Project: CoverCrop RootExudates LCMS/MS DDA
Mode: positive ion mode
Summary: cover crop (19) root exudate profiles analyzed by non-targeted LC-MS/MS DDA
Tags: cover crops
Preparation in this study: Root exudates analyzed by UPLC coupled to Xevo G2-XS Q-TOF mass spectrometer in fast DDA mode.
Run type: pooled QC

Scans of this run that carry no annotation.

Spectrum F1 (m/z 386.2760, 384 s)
| m/z | rel. int. |
|---|---|
| 121.102 | 14 |
| 142.122 | 18 |
| 227.180 | 33 |
| 245.191 | 80 |
| 246.194 | 13 |
| 247.166 | 12 |
| 283.080 | 100 |
| 283.092 | 20 |
| 287.157 | 23 |
| 304.226 | 23 |

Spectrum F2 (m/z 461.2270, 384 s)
| m/z | rel. int. |
|---|---|
| 112.114 | 49 |
| 114.098 | 48 |
| 149.023 | 45 |
| 207.069 | 52 |
| 211.123 | 39 |
| 216.115 | 39 |
| 265.104 | 66 |
| 279.171 | 100 |
| 279.191 | 39 |
| 317.153 | 54 |

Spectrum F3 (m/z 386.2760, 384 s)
| m/z | rel. int. |
|---|---|
| 148.990 | 5 |
| 157.107 | 5 |
| 173.135 | 6 |
| 245.193 | 27 |
| 257.194 | 7 |
| 283.080 | 100 |
| 287.145 | 7 |
| 287.216 | 6 |
| 304.229 | 7 |
| 305.237 | 7 |

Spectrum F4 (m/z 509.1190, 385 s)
| m/z | rel. int. |
|---|---|
| 111.086 | 36 |
| 247.075 | 30 |
| 261.200 | 38 |
| 265.115 | 100 |
| 334.219 | 33 |
| 339.219 | 35 |
| 427.220 | 34 |
| 459.253 | 45 |
| 491.141 | 68 |
| 492.252 | 55 |

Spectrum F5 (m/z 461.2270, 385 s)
| m/z | rel. int. |
|---|---|
| 149.024 | 27 |
| 211.115 | 27 |
| 225.065 | 26 |
| 251.098 | 32 |
| 265.116 | 70 |
| 279.168 | 32 |
| 279.180 | 57 |
| 403.155 | 25 |
| 421.159 | 100 |
| 444.242 | 38 |

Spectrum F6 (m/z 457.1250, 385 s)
| m/z | rel. int. |
|---|---|
| 138.092 | 2 |
| 149.023 | 100 |
| 150.028 | 4 |
| 150.036 | 2 |
| 189.055 | 2 |
| 193.050 | 39 |
| 194.054 | 3 |
| 207.066 | 6 |
| 251.091 | 25 |
| 265.110 | 3 |

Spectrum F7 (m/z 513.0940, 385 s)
| m/z | rel. int. |
|---|---|
| 89.069 | 31 |
| 112.114 | 33 |
| 149.023 | 91 |
| 149.136 | 23 |
| 207.065 | 28 |
| 251.092 | 100 |
| 265.105 | 80 |
| 387.212 | 24 |
| 406.268 | 31 |
| 466.150 | 27 |

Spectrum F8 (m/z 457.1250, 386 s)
| m/z | rel. int. |
|---|---|
| 149.023 | 100 |
| 150.029 | 5 |
| 161.057 | 2 |
| 189.055 | 5 |
| 193.049 | 26 |
| 207.067 | 9 |
| 251.092 | 24 |
| 252.094 | 3 |
| 265.098 | 1 |
| 265.111 | 4 |

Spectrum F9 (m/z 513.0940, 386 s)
| m/z | rel. int. |
|---|---|
| 149.024 | 41 |
| 183.162 | 28 |
| 193.053 | 28 |
| 207.064 | 51 |
| 229.047 | 44 |
| 251.094 | 100 |
| 265.111 | 40 |
| 289.064 | 30 |
| 342.242 | 27 |
| 366.246 | 35 |

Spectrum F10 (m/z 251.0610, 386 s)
| m/z | rel. int. |
|---|---|
| 105.076 | 3 |
| 121.030 | 13 |
| 129.076 | 3 |
| 149.024 | 100 |
| 150.028 | 11 |
| 193.053 | 5 |
| 196.120 | 4 |
| 222.142 | 3 |
| 236.143 | 3 |
| 237.162 | 4 |

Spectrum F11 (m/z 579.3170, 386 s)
| m/z | rel. int. |
|---|---|
| 89.060 | 26 |
| 121.066 | 100 |
| 133.085 | 21 |
| 165.087 | 8 |
| 207.066 | 6 |
| 222.164 | 8 |
| 284.221 | 6 |
| 371.295 | 7 |
| 504.371 | 7 |
| 559.966 | 10 |

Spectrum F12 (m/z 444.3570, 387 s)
| m/z | rel. int. |
|---|---|
| 100.116 | 28 |
| 112.117 | 34 |
| 149.023 | 30 |
| 184.088 | 30 |
| 205.133 | 30 |
| 265.107 | 100 |
| 265.125 | 39 |
| 278.133 | 37 |
| 426.187 | 28 |
| 426.369 | 28 |
